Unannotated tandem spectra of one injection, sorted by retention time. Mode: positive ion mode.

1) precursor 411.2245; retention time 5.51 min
409.206 15
368.236 9
367.232 40
338.133 30
310.210 10
272.160 25
254.150 10
241.080 17
216.142 8
215.139 83
213.087 25
197.128 54
195.075 29
170.136 11
169.133 100
167.081 22
155.081 24
127.085 11

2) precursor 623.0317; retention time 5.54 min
623.032 100
558.015 30
541.009 11
540.005 95
477.989 35
475.993 20
457.983 7
455.987 18
415.973 12
413.978 15
393.971 18
351.960 7
331.954 7
289.944 6
244.130 6
230.113 5
229.155 4
183.150 5

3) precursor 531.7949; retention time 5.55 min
426.271 5
409.244 8
391.237 7
308.194 8
284.122 5
275.176 10
272.160 11
230.158 6
230.115 5
229.154 28
216.143 15
215.139 100
211.144 8
199.107 5
197.126 8
183.151 8
183.113 14
169.134 12

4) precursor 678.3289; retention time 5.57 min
648.304 5
647.300 15
619.307 4
535.221 6
534.218 25
516.208 6
441.250 6
440.250 22
309.145 4
270.109 9
244.129 6
242.113 5
230.157 13
229.155 100
212.103 19
199.071 20
185.092 6
167.081 8

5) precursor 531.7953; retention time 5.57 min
519.292 4
426.268 5
409.245 10
391.235 9
308.199 9
284.134 4
275.175 9
272.161 7
230.113 4
229.155 37
216.143 13
215.139 100
211.147 5
211.107 4
183.150 8
183.113 17
169.134 10
116.071 6

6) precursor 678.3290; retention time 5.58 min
648.305 5
647.304 13
535.222 7
534.220 23
516.210 6
440.251 20
436.180 5
314.151 5
309.146 7
270.107 11
244.130 8
230.157 12
229.155 100
212.103 18
199.071 24
185.093 6
183.149 5
167.081 9

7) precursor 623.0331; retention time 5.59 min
623.033 99
558.017 32
541.009 14
540.006 100
477.989 37
475.993 25
457.984 6
455.987 17
415.972 16
413.976 16
393.970 25
353.957 5
351.959 9
333.949 6
331.953 12
289.944 6
263.106 5
229.154 6

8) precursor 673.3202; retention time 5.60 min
670.399 3
473.277 4
341.183 2
268.140 2
267.134 25
245.131 11
244.129 100
229.154 5
227.102 5
226.118 4
147.077 17
120.081 2

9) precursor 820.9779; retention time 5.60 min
764.440 13
607.306 17
581.370 13
551.288 10
550.286 36
474.279 29
473.275 100
437.204 43
409.209 13
385.247 25
360.191 36
272.160 18
245.114 12
244.127 11
229.157 19
215.139 37
211.144 27
183.151 17

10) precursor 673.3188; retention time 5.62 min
670.407 3
473.277 5
430.195 2
341.181 3
316.132 2
268.137 4
267.135 26
245.131 13
244.130 100
229.154 5
227.101 9
226.116 3
217.132 2
211.142 2
183.147 2
147.077 16
136.075 2

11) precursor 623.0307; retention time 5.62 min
623.030 100
559.017 5
558.015 30
541.010 11
540.006 96
477.988 36
475.993 23
457.981 5
455.986 18
415.971 15
413.977 13
395.965 5
393.969 21
351.960 7
331.954 12
290.927 5
289.943 6
229.155 5

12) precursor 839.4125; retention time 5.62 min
644.333 18
643.331 59
583.319 17
497.283 10
496.277 26
480.212 9
398.212 12
397.209 61
369.212 27
344.181 12
285.128 10
284.125 100
256.132 12
245.114 33
229.154 21
227.102 11
183.150 8
155.081 9

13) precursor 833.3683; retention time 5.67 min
574.248 9
546.252 5
423.185 7
412.189 9
411.186 48
383.191 18
341.153 5
340.149 32
326.204 5
261.126 13
260.124 100
244.129 3
242.115 3
229.154 7
225.123 7
197.128 5
185.092 7
136.077 13

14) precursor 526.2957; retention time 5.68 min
472.289 10
455.262 26
427.268 15
358.211 7
343.183 9
342.181 36
300.173 7
246.115 10
245.114 100
232.120 8
229.153 14
225.159 20
217.132 9
197.166 23
195.113 8
130.064 10
120.080 9
98.096 7

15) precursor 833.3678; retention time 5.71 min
574.254 12
412.190 8
411.186 58
383.193 23
360.192 12
341.155 7
340.150 45
326.209 16
263.141 8
261.125 20
260.125 100
245.112 20
244.128 10
229.156 14
211.143 8
185.093 14
157.096 6
136.075 15

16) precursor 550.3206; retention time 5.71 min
455.265 7
342.238 6
342.179 14
245.116 30
243.171 5
230.157 11
230.113 7
229.155 100
227.102 5
226.120 12
217.134 14
209.092 12
199.108 5
195.112 5
183.150 17
181.097 14
144.102 16
120.081 12

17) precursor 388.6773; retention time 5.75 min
383.192 6
341.153 7
340.151 62
312.157 6
229.118 6
226.128 6
225.123 46
204.105 9
203.103 100
198.132 11
197.128 97
187.073 5
185.092 11
159.076 6
141.066 4
137.078 5
136.076 70
129.066 4

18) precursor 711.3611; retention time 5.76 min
699.391 8
698.385 18
674.344 8
673.337 23
617.327 10
599.320 14
526.270 9
429.216 26
428.214 100
419.230 9
391.231 10
331.161 32
323.172 24
296.161 8
278.150 8
226.118 10
212.140 13
195.113 8

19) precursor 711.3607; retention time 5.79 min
699.391 9
698.389 16
674.341 8
673.342 19
617.330 8
599.320 13
526.271 7
429.219 23
428.215 100
419.229 9
391.234 8
331.162 25
323.173 18
278.150 8
229.156 15
226.119 8
212.140 9
195.112 6

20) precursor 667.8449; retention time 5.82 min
617.327 7
600.315 6
599.318 9
526.268 8
489.252 4
419.227 7
395.233 6
391.234 7
342.186 19
341.182 100
296.163 6
278.149 11
245.129 11
244.129 55
229.155 9
209.093 6
147.077 7
120.082 5

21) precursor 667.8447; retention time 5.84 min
665.325 6
617.327 5
599.320 9
526.268 11
488.249 5
473.275 5
419.230 6
391.235 5
342.184 20
341.182 100
296.162 7
278.149 10
268.163 5
245.130 10
244.128 57
229.153 10
209.091 6
147.076 6

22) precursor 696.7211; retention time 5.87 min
638.349 10
584.325 13
583.321 31
555.328 5
474.278 13
473.275 55
472.289 7
455.263 14
427.269 6
342.179 14
314.184 6
246.116 10
245.114 100
244.131 5
229.156 10
229.117 7
201.122 14
148.061 6

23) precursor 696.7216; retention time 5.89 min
638.353 10
584.325 9
583.325 28
474.278 6
473.275 22
472.287 8
455.261 12
427.266 5
376.226 4
342.181 16
246.116 9
245.113 100
244.133 4
229.157 8
229.120 5
227.101 4
217.119 7
201.122 12

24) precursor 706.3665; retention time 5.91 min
610.340 7
609.338 16
595.327 7
594.325 19
574.285 10
412.226 10
411.223 40
399.202 6
384.232 6
383.230 26
365.219 24
337.224 25
312.155 10
252.136 7
231.117 11
230.114 100
213.086 7
136.076 5

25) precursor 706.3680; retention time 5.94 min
609.336 12
594.322 17
574.287 9
412.227 5
411.223 35
399.201 5
383.228 24
365.218 22
337.226 23
312.154 11
245.121 6
231.117 10
230.114 100
229.155 7
213.087 7
183.148 6
155.081 5
136.076 5

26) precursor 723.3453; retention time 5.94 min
720.357 5
673.279 5
647.303 7
535.219 5
534.216 17
516.209 5
441.249 10
440.248 27
439.290 13
360.140 15
343.195 6
289.102 16
280.199 5
244.128 5
230.156 12
229.154 100
213.105 5
212.101 19

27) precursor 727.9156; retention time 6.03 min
607.326 7
550.284 12
466.300 13
440.254 8
437.205 12
409.210 8
344.184 8
326.206 8
245.129 17
244.130 100
230.112 13
229.155 22
227.105 10
215.141 7
197.128 8
183.150 8
169.133 17
147.075 7

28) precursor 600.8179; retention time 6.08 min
411.223 28
399.205 10
384.231 20
383.229 100
326.206 10
312.156 18
286.176 27
284.161 9
275.114 28
247.120 34
245.128 21
230.157 11
229.155 80
217.133 22
211.144 24
183.149 25
155.082 14
136.076 15

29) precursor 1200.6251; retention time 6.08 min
818.406 4
791.418 4
790.415 12
629.353 5
628.352 25
627.348 61
576.294 3
575.294 5
574.284 19
411.225 19
408.195 5
400.202 3
399.201 9
385.233 3
384.233 25
383.228 100
229.155 13
217.132 3

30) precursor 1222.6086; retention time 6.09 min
1222.610 100
926.475 3
791.432 3
770.351 3
686.405 4
685.387 3
628.354 3
627.350 10
583.325 3
574.282 4
440.250 14
384.234 2
383.229 11
376.185 4
326.215 2
245.112 4
229.154 6
227.101 3

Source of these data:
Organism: Staphylococcus aureus
Acquired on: maXis
Study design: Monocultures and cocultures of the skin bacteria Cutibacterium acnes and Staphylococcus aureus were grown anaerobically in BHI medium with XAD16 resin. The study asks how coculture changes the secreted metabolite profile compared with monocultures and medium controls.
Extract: methanol-water (4:1)
Setting: anaerobic
Strain: JE2
Medium: BHI with XAD16
Treatment: monoculture
Method: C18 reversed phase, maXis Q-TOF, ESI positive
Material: culture XAD16 extract
Project: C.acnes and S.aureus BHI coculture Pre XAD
